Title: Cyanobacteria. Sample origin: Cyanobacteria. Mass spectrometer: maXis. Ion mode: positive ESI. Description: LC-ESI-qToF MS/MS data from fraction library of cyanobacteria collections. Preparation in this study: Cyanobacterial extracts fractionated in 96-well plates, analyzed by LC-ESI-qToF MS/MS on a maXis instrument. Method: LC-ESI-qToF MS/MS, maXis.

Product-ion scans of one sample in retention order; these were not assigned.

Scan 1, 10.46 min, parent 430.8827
- <10%: 71.040; 95.085; 211.049; 227.947; 294.950; 309.230; 349.142; 360.043; 362.931; 364.170; 428.361; 429.249
- 10-30%: 90.977; 160.126; 197.230; 259.116; 311.291; 312.296; 368.343; 404.245; 429.325; 429.375
- 30-70%: 158.962
- >70%: 226.950

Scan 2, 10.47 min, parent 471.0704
- 10-30%: 116.053; 173.119; 177.006; 197.980; 200.953; 226.951; 236.996; 265.962; 266.964; 271.999; 276.159; 286.036; 286.082; 336.928; 340.134; 350.839; 421.853; 427.240; 427.276; 428.284; 433.397; 435.251; 468.306; 468.334; 468.491; 469.288
- 30-70%: 172.113
- >70%: 469.387

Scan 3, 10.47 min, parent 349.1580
- 30-70%: 197.200; 226.954; 268.206; 293.220; 331.249; 347.125; 347.257
- >70%: 142.088; 156.987; 191.008; 347.167

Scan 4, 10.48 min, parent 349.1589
- 30-70%: 347.125; 347.356
- >70%: 217.110; 263.173; 270.142; 285.188; 307.256; 347.222; 347.253

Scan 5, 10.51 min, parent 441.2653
- 10-30%: 218.096; 226.949; 259.049; 260.893; 268.291; 285.067; 301.219; 307.899; 308.877; 353.277; 362.930; 371.157; 375.210; 376.240; 389.173; 401.272; 406.489; 422.353
- 30-70%: 162.045; 306.898; 315.189; 438.242; 438.282; 438.508; 439.148; 439.284
- >70%: 439.241; 439.344

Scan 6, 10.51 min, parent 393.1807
- 30-70%: 142.943; 195.138; 233.119; 325.088; 326.938; 373.228
- >70%: 149.024; 226.950

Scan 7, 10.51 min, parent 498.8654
- <10%: 130.160; 198.995; 250.885; 279.186; 297.021; 320.871; 349.172; 364.927; 388.839; 414.964; 452.489; 464.277; 476.966; 497.297
- 10-30%: 158.961; 227.955; 294.944; 329.248; 430.917; 441.302; 442.320; 455.315; 495.566; 496.325; 496.801
- 30-70%: 362.927; 497.237
- >70%: 226.953

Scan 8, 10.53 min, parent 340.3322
- 30-70%: 202.222; 323.164
- >70%: 133.976; 135.012; 138.001; 221.142; 270.993; 307.271; 327.197; 329.830; 331.393

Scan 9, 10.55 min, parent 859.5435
- <10%: 165.089; 169.893; 190.086; 216.926; 243.955; 257.128; 268.005; 270.967; 273.140; 302.917; 313.141; 315.151; 362.933; 430.916; 439.294; 441.372; 461.855; 465.300; 471.117; 522.595; 523.594; 812.699; 857.214
- 10-30%: 443.302; 859.541
- 30-70%: 226.952; 442.301
- >70%: 441.299

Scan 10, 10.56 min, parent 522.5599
- 30-70%: 133.084; 184.893; 185.129; 202.972; 203.108; 232.907; 250.989; 252.878; 254.293; 270.987; 271.314; 282.320; 288.981; 358.156; 385.184; 386.877; 430.921; 441.392; 478.989; 486.213; 492.564; 515.377; 519.328; 519.572; 519.846; 520.328; 520.575
- >70%: 441.304

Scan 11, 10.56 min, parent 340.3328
- 30-70%: 155.091; 163.073; 202.988; 292.176; 338.163
- >70%: 149.029; 300.291

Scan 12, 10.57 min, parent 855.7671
- <10%: 158.965; 179.797; 207.031; 242.921; 261.135; 315.159; 317.925; 321.237; 338.233; 388.942; 430.912; 444.855; 447.909; 451.045; 457.120; 464.908; 523.502; 549.332; 583.879; 589.838; 626.872; 650.861; 651.361; 719.876; 853.542
- 10-30%: 226.953; 442.300
- >70%: 441.299

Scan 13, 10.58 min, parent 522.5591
- 30-70%: 99.042; 122.099; 142.059; 184.887; 218.916; 250.156; 254.070; 270.311; 297.123; 305.181; 332.326; 385.889; 385.940; 388.854; 412.196; 426.730; 451.318; 455.276; 456.141; 457.262; 490.802; 519.339; 520.329; 520.405; 520.570
- >70%: 320.862; 441.294; 442.306

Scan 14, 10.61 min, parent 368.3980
- 30-70%: 135.000; 188.989; 212.096; 252.155; 271.192; 281.260; 283.255; 300.959; 301.206; 303.147; 328.205; 329.251; 348.168
- >70%: 324.331

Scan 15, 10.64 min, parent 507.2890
- <10%: 97.100; 130.160; 155.071; 158.968; 197.977; 254.274; 282.306; 297.353; 310.922; 343.249; 370.331; 381.184; 420.217; 421.220; 438.253; 441.111; 442.432; 442.721; 443.303; 464.902; 504.186; 504.508; 505.321; 505.563
- 10-30%: 226.954; 437.235; 442.303
- >70%: 441.295

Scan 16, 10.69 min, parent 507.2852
- <10%: 175.032; 177.107; 203.914; 232.982; 282.316; 325.339; 341.081; 366.181; 381.203; 409.164; 426.155; 440.196; 441.691; 442.260; 443.288; 471.093; 504.360; 505.284
- 10-30%: 189.028; 233.079; 300.963; 371.163; 437.231; 438.249; 439.143; 442.301; 504.291
- >70%: 441.296

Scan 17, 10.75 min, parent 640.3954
- 10-30%: 158.963; 170.082; 187.094; 295.186; 330.231; 341.133; 354.254; 397.193; 447.902; 471.106; 503.102; 504.938; 542.531; 604.383; 638.464; 638.599; 638.841
- 30-70%: 150.134; 226.951; 227.954; 243.947; 294.932; 311.301; 337.139; 430.913; 464.303; 638.681
- >70%: 283.264

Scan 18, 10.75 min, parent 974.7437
- 10-30%: 113.057; 155.111; 160.968; 193.156; 226.949; 257.080; 271.989; 281.939; 336.939; 362.929; 362.995; 430.913; 432.186; 433.050; 442.298; 498.907; 535.294; 558.573; 582.789; 586.806; 599.063; 612.263; 702.858; 764.570; 770.854; 838.852; 972.787
- >70%: 441.297

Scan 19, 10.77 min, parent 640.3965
- 30-70%: 107.965; 108.081; 150.129; 158.966; 197.972; 216.917; 226.952; 228.952; 255.235; 300.975; 311.312; 313.306; 320.253; 357.264; 379.917; 441.285; 476.441; 499.228; 515.368; 570.319; 597.127; 618.967; 637.568; 638.382; 638.460; 638.498; 638.683
- >70%: 283.265

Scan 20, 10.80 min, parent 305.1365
- 30-70%: 260.896; 303.122
- >70%: 263.147

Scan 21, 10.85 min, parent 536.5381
- 10-30%: 120.993; 129.988; 147.991; 150.132; 158.978; 172.170; 181.087; 188.104; 209.074; 264.942; 270.302; 278.100; 285.299; 299.061; 315.945; 318.794; 331.059; 347.186; 455.309; 462.234; 533.370; 533.853; 534.442
- 30-70%: 226.949; 340.363; 534.372; 534.580
- >70%: 284.296

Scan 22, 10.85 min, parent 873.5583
- <10%: 330.987; 351.149; 360.259; 438.505; 439.499; 442.888; 443.302; 444.305; 591.306; 593.294; 605.883; 609.018; 613.425; 705.311; 804.487; 870.567
- 10-30%: 189.020; 200.950; 226.953; 430.913; 442.302; 471.102; 702.869; 714.779; 873.550
- 30-70%: 456.315
- >70%: 441.297; 455.314

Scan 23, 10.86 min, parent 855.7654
- <10%: 107.969; 132.982; 158.965; 240.066; 243.946; 266.034; 309.993; 319.232; 333.939; 353.015; 430.911; 439.162; 439.291; 439.508; 448.913; 472.928; 531.379; 542.929; 548.404; 566.891; 583.892; 797.488; 838.840; 853.617
- 10-30%: 226.954; 438.503; 442.305
- >70%: 441.297

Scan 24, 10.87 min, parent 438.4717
- 30-70%: 172.115; 175.952; 214.246; 216.922; 232.988; 243.282; 246.957; 274.090; 301.208; 302.213; 306.880; 315.147; 321.854; 331.175; 346.259; 351.726; 369.008; 372.709
- >70%: 371.160

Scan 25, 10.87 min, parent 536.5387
- 10-30%: 107.967; 257.274; 266.972; 311.297; 318.784; 333.939; 401.206; 405.114; 439.186; 520.574; 532.140
- 30-70%: 122.096; 136.112; 150.124; 158.970; 167.065; 254.877; 265.959; 282.057; 285.299; 355.096; 382.813; 399.066; 453.794; 533.242; 533.320; 533.370
- >70%: 284.298

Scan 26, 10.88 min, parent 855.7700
- <10%: 100.045; 120.989; 174.937; 197.973; 270.978; 294.938; 315.160; 362.921; 430.925; 438.505; 439.516; 440.523; 521.155; 534.860; 552.319; 566.885; 583.876; 602.803; 651.874; 671.328; 686.459; 719.860; 721.603; 789.384
- 10-30%: 158.964; 226.951; 442.299
- >70%: 441.297

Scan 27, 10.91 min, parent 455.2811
- 30-70%: 175.013; 184.890; 232.988; 261.041; 267.142; 320.862; 321.029; 334.343; 343.090; 351.298; 372.166; 373.182; 388.286; 413.219; 414.283; 447.666; 453.212; 453.298; 453.336; 453.523
- >70%: 315.161; 453.223

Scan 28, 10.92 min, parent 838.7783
- <10%: 209.051; 242.932; 353.917; 371.157; 461.289; 634.877; 672.648; 699.558; 760.723
- 10-30%: 158.964; 230.106; 235.134; 294.929; 296.027; 297.007; 307.249; 362.926; 430.829; 430.915; 441.306; 497.326; 498.897; 566.883; 702.865; 703.875; 707.913; 770.844
- >70%: 226.953

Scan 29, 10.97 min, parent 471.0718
- 10-30%: 113.059; 134.997; 137.095; 174.112; 184.887; 198.053; 200.951; 211.205; 243.214; 257.198; 317.914; 336.927; 350.385; 372.993; 374.181; 401.929; 427.310; 428.289; 455.326; 468.538; 469.508
- 30-70%: 116.051; 132.989; 265.962; 469.279; 469.327
- >70%: 172.115; 469.381

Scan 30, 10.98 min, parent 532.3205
- 10-30%: 315.171; 319.182; 329.074; 362.925; 396.950; 490.318; 529.375; 529.880; 530.411
- 30-70%: 133.088; 184.985; 189.077; 253.142; 260.931; 326.884; 351.201; 363.172; 394.951; 455.313; 456.312; 464.778; 465.214; 491.332; 496.252; 529.310; 529.817; 530.465
- >70%: 226.948
